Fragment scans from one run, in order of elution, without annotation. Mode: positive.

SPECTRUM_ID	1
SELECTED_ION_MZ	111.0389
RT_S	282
mz, Abund
79.018, 0.147
88.024, 1.000
91.029, 0.405
97.027, 0.616
99.015, 0.656
99.082, 0.059

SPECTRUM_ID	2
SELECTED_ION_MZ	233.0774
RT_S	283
mz, Abund
97.991, 0.157
193.945, 0.350
233.078, 1.000

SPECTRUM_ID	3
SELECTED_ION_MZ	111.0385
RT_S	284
mz, Abund
79.020, 0.271
87.006, 0.395
88.022, 1.000
96.012, 0.287
97.027, 0.341
99.012, 0.363
100.038, 0.271

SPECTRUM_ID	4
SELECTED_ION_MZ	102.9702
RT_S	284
mz, Abund
84.960, 1.000
99.534, 0.462

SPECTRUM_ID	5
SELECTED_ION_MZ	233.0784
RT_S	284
mz, Abund
154.893, 0.107
171.138, 0.204
196.915, 0.206
233.077, 1.000

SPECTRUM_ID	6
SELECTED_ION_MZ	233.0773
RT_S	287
mz, Abund
176.454, 0.213
233.080, 1.000

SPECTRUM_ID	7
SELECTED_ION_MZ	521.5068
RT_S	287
mz, Abund
227.928, 0.219
264.078, 0.202
265.960, 0.179
328.853, 0.181
341.975, 0.193
409.727, 0.344
421.227, 0.191
424.472, 0.209
444.852, 0.237
448.820, 0.195
451.484, 0.267
453.900, 0.219
458.820, 0.216
487.299, 0.233
489.839, 0.191
490.184, 0.223
498.487, 0.614
507.492, 1.000
507.997, 0.700
511.020, 0.200
512.995, 0.191
519.527, 0.228

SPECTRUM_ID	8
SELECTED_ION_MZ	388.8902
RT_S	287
mz, Abund
192.101, 0.232
230.111, 0.277
230.135, 0.338
242.904, 0.219
244.865, 0.440
252.104, 0.338
292.901, 0.254
314.851, 0.222
316.849, 0.376
318.174, 0.360
330.382, 0.270
332.863, 0.273
350.394, 0.241
350.882, 0.251
353.866, 0.302
367.003, 0.366
368.892, 0.366
370.896, 0.280
371.890, 0.228
386.713, 0.318
387.134, 1.000
388.894, 0.466

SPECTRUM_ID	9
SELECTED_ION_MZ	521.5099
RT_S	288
mz, Abund
227.930, 0.182
229.961, 0.161
250.902, 0.193
292.899, 0.193
297.242, 0.166
299.925, 0.180
376.030, 0.175
420.822, 0.178
433.328, 0.161
451.920, 0.176
454.969, 0.180
480.572, 0.199
481.053, 0.170
498.318, 0.171
498.487, 0.409
498.972, 0.199
499.006, 0.339
503.050, 0.195
507.498, 1.000
507.997, 0.574
514.841, 0.161
516.998, 0.193

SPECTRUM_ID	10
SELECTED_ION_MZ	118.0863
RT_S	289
mz, Abund
82.014, 0.114
107.043, 0.170
118.088, 1.000

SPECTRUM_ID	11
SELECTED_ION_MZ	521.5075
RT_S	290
mz, Abund
167.943, 0.186
186.992, 0.171
218.951, 0.274
231.008, 0.250
325.143, 0.183
354.887, 0.196
388.818, 0.196
443.002, 0.194
452.780, 0.284
453.796, 0.194
464.025, 0.334
481.351, 0.237
488.817, 0.167
498.440, 0.196
498.503, 0.680
499.004, 0.313
506.933, 0.192
507.499, 1.000
507.995, 0.627
510.009, 0.408
513.847, 0.198
518.990, 0.208

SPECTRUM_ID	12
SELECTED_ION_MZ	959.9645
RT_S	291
mz, Abund
136.073, 0.074
179.015, 0.102
384.306, 0.071
424.484, 0.078
622.757, 0.054
641.283, 0.094
679.734, 0.071
680.708, 0.076
683.727, 0.066
694.812, 0.057
727.331, 0.066
745.711, 0.137
799.365, 0.066
808.601, 0.080
809.176, 0.068
822.776, 0.075
857.585, 0.057
868.646, 0.073
902.690, 0.050
940.972, 0.056
941.666, 0.057
959.968, 1.000

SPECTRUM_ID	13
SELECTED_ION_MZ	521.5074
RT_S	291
mz, Abund
95.010, 0.112
226.915, 0.109
235.980, 0.115
290.922, 0.117
312.835, 0.119
321.931, 0.183
363.240, 0.120
392.832, 0.134
404.960, 0.143
412.357, 0.120
433.951, 0.156
442.492, 0.122
452.203, 0.186
452.434, 0.141
453.940, 0.128
498.490, 0.533
507.500, 1.000
508.007, 0.143
508.533, 0.132
509.922, 0.108
509.999, 0.134
516.514, 0.168

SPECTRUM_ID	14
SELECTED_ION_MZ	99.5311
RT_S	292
mz, Abund
80.992, 0.134
82.037, 0.046
88.023, 1.000
97.029, 0.319
97.955, 0.161

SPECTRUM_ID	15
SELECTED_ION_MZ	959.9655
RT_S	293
mz, Abund
136.075, 0.094
203.066, 0.077
367.142, 0.104
436.874, 0.088
473.262, 0.119
480.486, 0.133
481.875, 0.139
522.808, 0.071
531.790, 0.073
663.036, 0.157
734.673, 0.066
737.321, 0.114
754.197, 0.115
798.671, 0.062
808.005, 0.107
828.616, 0.084
844.636, 0.066
882.592, 0.085
893.811, 0.066
906.691, 0.070
950.954, 0.104
959.964, 1.000

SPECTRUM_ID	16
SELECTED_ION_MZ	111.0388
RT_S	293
mz, Abund
87.991, 0.735
88.021, 1.000
91.031, 0.471
92.948, 0.719
97.030, 0.785
99.015, 0.934

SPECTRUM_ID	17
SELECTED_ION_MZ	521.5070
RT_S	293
mz, Abund
219.944, 0.151
228.906, 0.170
229.920, 0.112
310.916, 0.145
313.855, 0.114
334.806, 0.122
337.382, 0.117
338.866, 0.137
395.463, 0.131
405.851, 0.118
427.837, 0.107
432.500, 0.126
432.846, 0.117
451.487, 0.244
453.930, 0.117
454.830, 0.135
471.946, 0.147
482.800, 0.126
498.495, 0.386
499.000, 0.305
507.502, 1.000
508.005, 0.294

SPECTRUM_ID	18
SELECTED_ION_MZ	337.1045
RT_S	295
mz, Abund
202.117, 0.111
213.804, 0.123
263.887, 0.188
270.885, 0.137
290.893, 0.118
291.019, 0.121
300.899, 0.165
308.909, 0.108
311.872, 0.141
313.761, 0.028
317.086, 0.105
318.907, 0.149
327.875, 0.079
329.871, 0.172
335.123, 0.209
337.103, 1.000

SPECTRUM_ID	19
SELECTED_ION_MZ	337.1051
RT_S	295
mz, Abund
143.091, 0.051
223.134, 0.097
225.144, 0.101
254.880, 0.128
258.960, 0.117
266.827, 0.117
282.823, 0.120
302.882, 0.087
313.202, 0.068
335.215, 0.075
337.104, 1.000

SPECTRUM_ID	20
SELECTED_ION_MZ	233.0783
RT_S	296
mz, Abund
191.937, 0.342
199.062, 0.249
201.438, 0.137
233.077, 1.000

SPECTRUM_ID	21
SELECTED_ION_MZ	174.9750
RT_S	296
mz, Abund
151.935, 0.065
155.690, 0.072
174.977, 1.000

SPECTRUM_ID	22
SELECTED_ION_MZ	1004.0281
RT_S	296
mz, Abund
249.092, 0.169
303.877, 0.122
449.893, 0.203
555.050, 0.186
665.006, 0.160
673.338, 0.189
776.665, 0.218
780.625, 0.297
794.345, 0.262
810.769, 0.154
813.806, 0.241
814.678, 0.142
846.639, 0.128
880.939, 0.169
894.589, 0.192
902.634, 0.253
936.590, 0.215
943.987, 1.000
944.131, 0.206
944.994, 0.323
968.288, 0.273
971.082, 0.221

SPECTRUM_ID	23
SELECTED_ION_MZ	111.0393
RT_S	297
mz, Abund
79.017, 1.000
88.023, 0.586
96.011, 0.417
108.014, 0.190

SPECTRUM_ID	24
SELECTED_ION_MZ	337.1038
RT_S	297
mz, Abund
198.974, 0.108
252.871, 0.153
263.897, 0.023
265.059, 0.093
268.913, 0.077
280.897, 0.143
312.926, 0.061
315.885, 0.135
318.998, 0.073
321.195, 0.097
327.926, 0.073
331.241, 0.075
335.174, 0.057
335.213, 0.024
337.104, 1.000

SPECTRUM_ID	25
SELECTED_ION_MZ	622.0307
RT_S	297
mz, Abund
210.919, 0.081
245.930, 0.072
253.883, 0.141
284.870, 0.137
289.947, 0.077
309.946, 0.085
312.903, 0.086
313.809, 0.139
315.851, 0.100
323.847, 0.154
344.800, 0.110
350.950, 0.089
392.024, 0.098
398.858, 0.117
416.961, 0.088
456.980, 0.088
460.819, 0.092
480.437, 0.077
531.274, 0.081
540.006, 0.089
554.765, 0.128
622.035, 1.000

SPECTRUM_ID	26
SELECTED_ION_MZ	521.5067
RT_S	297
mz, Abund
95.010, 0.157
155.982, 0.146
165.042, 0.151
208.954, 0.127
246.922, 0.163
256.885, 0.216
290.931, 0.191
321.929, 0.168
345.651, 0.138
348.976, 0.224
365.787, 0.147
390.919, 0.118
404.470, 0.146
420.784, 0.165
433.996, 0.133
463.407, 0.158
498.510, 0.290
501.246, 0.157
507.501, 1.000
508.004, 0.155
510.007, 0.199
516.998, 0.168

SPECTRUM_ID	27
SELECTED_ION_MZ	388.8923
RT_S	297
mz, Abund
194.944, 0.080
207.168, 0.096
235.074, 0.098
241.166, 0.214
272.892, 0.134
280.085, 0.123
282.853, 0.141
299.902, 0.201
310.865, 0.170
310.911, 0.163
316.853, 0.136
334.856, 0.150
352.865, 0.170
360.855, 0.118
368.914, 0.183
369.877, 0.245
370.889, 0.342
372.893, 0.221
386.875, 0.208
387.196, 0.196
387.242, 0.154
388.892, 1.000

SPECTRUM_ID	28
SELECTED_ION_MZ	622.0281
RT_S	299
mz, Abund
155.012, 0.132
227.902, 0.191
245.937, 0.119
248.984, 0.169
298.075, 0.131
298.331, 0.114
331.957, 0.130
334.089, 0.118
336.120, 0.300
350.870, 0.143
398.098, 0.130
408.117, 0.199
424.059, 0.121
439.053, 0.118
474.747, 0.141
498.816, 0.166
526.788, 0.115
533.767, 0.121
540.017, 0.182
568.521, 0.156
619.640, 0.112
622.029, 1.000

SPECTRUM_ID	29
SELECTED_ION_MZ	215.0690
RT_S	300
mz, Abund
82.980, 0.022
84.997, 0.048
125.006, 0.026
144.028, 0.027
145.027, 0.030
165.165, 0.040
181.053, 0.027
183.083, 0.023
184.111, 0.224
185.113, 0.061
192.985, 0.026
195.058, 0.105
200.037, 0.045
204.065, 0.195
206.067, 0.279
206.132, 0.035
209.143, 0.059
209.262, 0.025
212.104, 0.205
213.111, 0.023
215.071, 1.000

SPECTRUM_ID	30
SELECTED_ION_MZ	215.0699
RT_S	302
mz, Abund
131.930, 0.271
172.035, 0.127
181.046, 0.386
184.109, 0.122
203.847, 0.037
204.062, 0.314
204.085, 0.187
211.969, 0.175
212.108, 0.542
213.107, 0.125
215.071, 1.000

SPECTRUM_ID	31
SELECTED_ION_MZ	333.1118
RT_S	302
mz, Abund
184.111, 0.229
196.110, 0.177
212.107, 0.252
221.936, 0.164
259.079, 0.182
268.096, 1.000
269.099, 0.195
276.091, 0.152
280.067, 0.173
290.906, 0.177
298.078, 0.464
305.075, 0.161
305.131, 0.159
308.097, 0.262
314.082, 0.445
316.090, 0.348
316.894, 0.191
328.101, 0.336
331.031, 0.139
331.202, 0.146
331.231, 0.250
333.112, 0.747

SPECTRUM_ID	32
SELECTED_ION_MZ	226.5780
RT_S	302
mz, Abund
158.958, 0.124
158.992, 0.080
164.145, 0.081
177.060, 0.040
186.934, 0.084
204.061, 0.238
206.071, 0.144
209.948, 0.070
212.107, 0.189
213.112, 0.128
214.049, 0.230
215.071, 1.000
215.144, 0.032
224.088, 0.086

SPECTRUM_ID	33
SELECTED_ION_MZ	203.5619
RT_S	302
mz, Abund
184.113, 1.000
184.969, 0.646
189.041, 0.561

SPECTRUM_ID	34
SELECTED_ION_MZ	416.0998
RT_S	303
mz, Abund
269.984, 0.183
274.073, 0.180
280.070, 0.363
284.829, 0.332
312.319, 0.297
320.885, 0.294
328.320, 0.209
330.884, 0.260
334.095, 0.214
335.101, 0.289
337.891, 0.369
368.869, 0.526
372.396, 0.300
372.870, 0.174
378.086, 0.214
382.267, 0.194
388.844, 0.294
398.084, 0.189
399.100, 0.300
399.308, 0.174
406.998, 0.211
416.101, 1.000

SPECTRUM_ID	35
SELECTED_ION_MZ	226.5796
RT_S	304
mz, Abund
185.123, 0.545
186.055, 0.783
209.945, 0.531
215.066, 1.000
224.994, 0.455
225.074, 0.364

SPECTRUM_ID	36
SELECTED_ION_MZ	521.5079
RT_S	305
mz, Abund
250.916, 0.130
293.845, 0.311
318.916, 0.089
342.834, 0.121
350.988, 0.131
355.024, 0.145
356.965, 0.120
372.812, 0.146
385.837, 0.099
390.361, 0.130
442.402, 0.089
451.495, 0.089
470.822, 0.166
473.972, 0.255
498.499, 0.603
498.677, 0.152
499.000, 0.166
507.495, 1.000
507.987, 0.223
508.517, 0.181
516.500, 0.360
519.000, 0.156

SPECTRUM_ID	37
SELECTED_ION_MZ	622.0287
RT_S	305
mz, Abund
185.981, 0.067
206.969, 0.076
226.890, 0.071
249.913, 0.078
274.929, 0.062
285.920, 0.061
292.937, 0.076
307.831, 0.104
311.890, 0.060
362.877, 0.065
403.844, 0.092
406.959, 0.128
409.362, 0.094
437.339, 0.072
523.041, 0.060
540.007, 0.072
553.808, 0.095
558.015, 0.065
580.195, 0.086
582.733, 0.076
597.007, 0.074
622.033, 1.000

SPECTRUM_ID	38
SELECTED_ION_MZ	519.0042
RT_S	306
mz, Abund
247.928, 0.091
299.806, 0.088
310.255, 0.096
330.854, 0.100
334.116, 0.087
369.366, 0.129
372.805, 0.107
376.808, 0.093
424.467, 0.117
443.001, 0.106
445.815, 0.090
458.677, 0.120
466.158, 0.133
498.492, 0.402
499.459, 0.104
502.340, 0.091
502.801, 0.140
507.498, 1.000
507.558, 0.096
508.003, 0.090
509.807, 0.092
516.508, 0.122

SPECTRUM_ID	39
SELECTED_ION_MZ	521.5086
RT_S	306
mz, Abund
321.918, 0.146
321.951, 0.214
332.839, 0.216
342.913, 0.186
404.487, 0.197
405.956, 0.183
413.800, 0.140
433.937, 0.138
437.327, 0.148
452.795, 0.181
489.505, 0.168
498.487, 0.572
500.480, 0.124
503.801, 0.175
504.806, 0.162
506.367, 0.168
507.492, 1.000
507.957, 0.199
508.514, 0.236
509.495, 0.214
517.000, 0.164
519.032, 0.170

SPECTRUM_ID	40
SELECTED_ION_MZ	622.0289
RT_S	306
mz, Abund
114.092, 0.160
288.917, 0.170
304.828, 0.126
317.916, 0.139
331.953, 0.294
347.959, 0.130
356.957, 0.138
381.036, 0.122
413.990, 0.125
438.345, 0.184
439.836, 0.115
458.824, 0.144
462.811, 0.134
477.002, 0.112
477.994, 0.104
514.969, 0.112
540.012, 0.328
540.184, 0.110
541.022, 0.114
558.018, 0.109
620.027, 0.149
622.028, 1.000

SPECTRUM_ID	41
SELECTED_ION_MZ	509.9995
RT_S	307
mz, Abund
228.124, 0.121
228.916, 0.099
247.934, 0.161
263.083, 0.101
284.057, 0.098
311.115, 0.108
331.095, 0.157
371.291, 0.158
418.808, 0.101
438.281, 0.127
441.996, 0.106
456.824, 0.106
480.471, 0.106
484.965, 0.094
489.985, 0.093
498.490, 0.683
498.987, 0.138
500.496, 0.104
503.394, 0.096
507.499, 1.000
508.001, 0.160
510.003, 0.219

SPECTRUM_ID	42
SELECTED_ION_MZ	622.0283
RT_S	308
mz, Abund
227.933, 0.158
245.937, 0.119
249.962, 0.117
258.851, 0.113
271.928, 0.085
318.888, 0.110
320.880, 0.154
371.991, 0.157
375.032, 0.101
393.970, 0.112
424.309, 0.093
428.835, 0.095
429.335, 0.083
447.281, 0.124
455.977, 0.092
466.866, 0.086
477.977, 0.093
513.877, 0.087
525.793, 0.081
527.082, 0.125
588.522, 0.105
622.028, 1.000

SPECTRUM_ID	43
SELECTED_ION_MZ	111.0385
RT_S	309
mz, Abund
79.019, 0.462
88.425, 0.055
90.526, 1.000
98.512, 0.517
99.011, 0.105
99.513, 0.268
99.532, 0.354
99.705, 0.091
108.536, 0.859

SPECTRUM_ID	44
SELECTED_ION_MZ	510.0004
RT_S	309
mz, Abund
246.923, 0.114
270.879, 0.152
294.911, 0.121
320.359, 0.107
332.847, 0.092
368.444, 0.147
396.886, 0.090
413.939, 0.088
421.944, 0.100
424.460, 0.104
431.945, 0.098
442.478, 0.172
451.486, 0.117
470.028, 0.098
480.822, 0.157
489.495, 0.103
498.490, 0.449
498.993, 0.085
499.499, 0.107
500.854, 0.087
507.507, 1.000
508.020, 0.169

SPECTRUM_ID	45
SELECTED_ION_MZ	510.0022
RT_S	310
mz, Abund
168.980, 0.097
209.971, 0.111
213.971, 0.101
256.971, 0.102
353.252, 0.102
375.878, 0.101
385.311, 0.122
395.408, 0.105
407.842, 0.114
424.778, 0.107
435.439, 0.097
451.496, 0.149
452.377, 0.097
457.799, 0.096
473.355, 0.142
474.947, 0.119
476.480, 0.155
498.495, 0.810
498.985, 0.191
506.824, 0.180
507.498, 1.000
507.997, 0.433

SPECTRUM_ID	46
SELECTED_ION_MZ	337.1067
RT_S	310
mz, Abund
143.053, 0.152
191.063, 0.112
234.902, 0.050
241.871, 0.146
251.828, 0.131
253.964, 0.050
255.889, 0.135
271.000, 0.091
272.880, 0.094
299.187, 0.122
300.867, 0.128
301.121, 0.103
309.918, 0.093
311.696, 0.030
318.864, 0.105
320.303, 0.140
329.896, 0.202
330.049, 0.096
335.110, 0.161
337.105, 1.000

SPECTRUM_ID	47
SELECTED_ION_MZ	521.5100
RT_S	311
mz, Abund
152.999, 0.285
184.074, 0.230
229.919, 0.377
245.870, 0.200
246.913, 0.238
256.966, 0.290
310.013, 0.208
310.989, 0.167
314.847, 0.220
357.875, 0.185
414.872, 0.233
454.927, 0.240
473.806, 0.220
477.155, 0.180
478.381, 0.215
492.790, 0.215
498.498, 1.000
499.835, 0.200
507.500, 0.970
507.997, 0.790
511.026, 0.203
517.010, 0.213

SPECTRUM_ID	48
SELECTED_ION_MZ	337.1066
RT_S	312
mz, Abund
85.101, 0.241
252.870, 0.066
313.055, 0.141
327.893, 0.218
335.110, 0.109
335.215, 0.111
337.110, 1.000

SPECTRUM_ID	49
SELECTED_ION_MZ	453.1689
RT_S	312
mz, Abund
282.834, 0.092
309.907, 0.181
323.148, 0.101
336.017, 0.085
342.021, 0.094
350.992, 0.167
365.285, 0.107
369.837, 0.170
386.883, 0.101
388.904, 0.123
389.850, 0.136
393.950, 0.172
397.847, 0.094
411.507, 0.104
413.261, 0.102
416.063, 0.092
428.837, 0.135
433.861, 0.191
434.879, 0.090
437.186, 0.203
451.175, 0.116
453.163, 1.000

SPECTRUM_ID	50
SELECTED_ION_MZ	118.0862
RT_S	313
mz, Abund
82.013, 0.227
118.086, 1.000

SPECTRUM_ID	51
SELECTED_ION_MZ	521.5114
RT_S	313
mz, Abund
226.996, 0.142
229.922, 0.200
247.001, 0.093
299.892, 0.089
346.930, 0.103
347.025, 0.117
348.977, 0.103
350.395, 0.106
384.826, 0.163
405.865, 0.086
454.951, 0.092
484.305, 0.123
498.494, 0.305
498.997, 0.246
500.995, 0.173
502.249, 0.125
502.514, 0.128
507.498, 1.000
508.002, 0.177
508.493, 0.086
509.490, 0.141
516.488, 0.110

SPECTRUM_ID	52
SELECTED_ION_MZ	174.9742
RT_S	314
mz, Abund
148.048, 0.268
156.960, 0.246
173.347, 0.110
174.975, 1.000

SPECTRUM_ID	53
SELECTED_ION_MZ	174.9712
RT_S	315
mz, Abund
130.037, 1.000
138.950, 0.460
143.997, 0.686

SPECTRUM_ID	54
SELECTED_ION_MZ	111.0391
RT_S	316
mz, Abund
88.018, 0.402
89.019, 0.898
90.121, 0.094
91.025, 1.000
100.024, 0.630
100.115, 0.339

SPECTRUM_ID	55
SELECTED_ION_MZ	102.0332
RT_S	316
mz, Abund
84.957, 0.463
90.525, 0.525
92.022, 0.227
99.531, 1.000

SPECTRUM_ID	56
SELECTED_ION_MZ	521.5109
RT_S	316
mz, Abund
162.056, 0.198
177.900, 0.269
229.924, 0.331
230.925, 0.266
303.839, 0.370
305.842, 0.210
321.934, 0.260
377.464, 0.266
389.857, 0.254
451.476, 0.231
464.101, 0.213
472.813, 0.456
473.322, 0.231
480.482, 0.287
495.808, 0.305
498.496, 0.488
502.787, 0.361
502.828, 0.325
506.819, 0.358
507.499, 1.000
507.999, 0.571
519.505, 0.228

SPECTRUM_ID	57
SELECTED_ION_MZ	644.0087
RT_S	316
mz, Abund
234.848, 0.125
378.820, 0.170
382.919, 0.145
385.265, 0.217
427.865, 0.208
428.828, 0.121
444.766, 0.109
497.771, 0.252
512.756, 0.254
546.501, 0.250
555.010, 0.130
555.768, 0.138
566.812, 0.145
577.215, 0.170
595.455, 0.145
610.047, 0.085
623.003, 0.145
625.045, 0.134
626.476, 0.147
626.745, 0.138
642.020, 0.094
644.010, 1.000

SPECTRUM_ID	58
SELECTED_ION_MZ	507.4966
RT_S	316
mz, Abund
165.955, 0.120
174.994, 0.150
175.986, 0.158
250.922, 0.104
263.884, 0.208
299.934, 0.119
361.360, 0.158
378.814, 0.117
392.815, 0.175
400.866, 0.146
408.923, 0.103
413.934, 0.096
419.171, 0.133
433.924, 0.158
434.777, 0.169
437.110, 0.138
459.553, 0.103
470.387, 0.113
470.826, 0.140
489.499, 0.150
498.499, 0.417
507.495, 1.000

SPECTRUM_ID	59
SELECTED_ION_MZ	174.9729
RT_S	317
mz, Abund
156.965, 0.181
157.593, 0.053
157.971, 0.162
174.975, 1.000

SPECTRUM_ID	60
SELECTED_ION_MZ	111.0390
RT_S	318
mz, Abund
74.928, 0.378
88.022, 1.000
88.108, 0.571
97.028, 0.559

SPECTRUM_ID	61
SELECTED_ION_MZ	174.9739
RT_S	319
mz, Abund
156.961, 0.388
174.973, 1.000

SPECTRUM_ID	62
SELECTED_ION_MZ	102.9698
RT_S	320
mz, Abund
79.017, 1.000
84.957, 0.234
88.020, 0.337
102.974, 0.302

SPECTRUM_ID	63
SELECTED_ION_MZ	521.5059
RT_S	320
mz, Abund
95.008, 0.212
186.983, 0.241
247.929, 0.503
276.969, 0.188
292.924, 0.217
295.872, 0.236
310.912, 0.202
312.961, 0.193
362.973, 0.190
387.905, 0.210
395.487, 0.600
396.866, 0.352
428.287, 0.313
433.933, 0.393
450.791, 0.178
456.124, 0.176
498.587, 0.202
499.494, 0.219
506.835, 0.176
507.497, 1.000
508.518, 0.280
508.826, 0.219

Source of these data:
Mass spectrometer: maXis
Study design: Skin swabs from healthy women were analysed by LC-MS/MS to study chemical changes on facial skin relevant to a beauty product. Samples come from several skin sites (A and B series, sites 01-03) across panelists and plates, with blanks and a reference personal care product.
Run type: pooled QC
Method: C18 reverse phase, ESI positive, maXis
Data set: Shiseido skin samples
MassIVE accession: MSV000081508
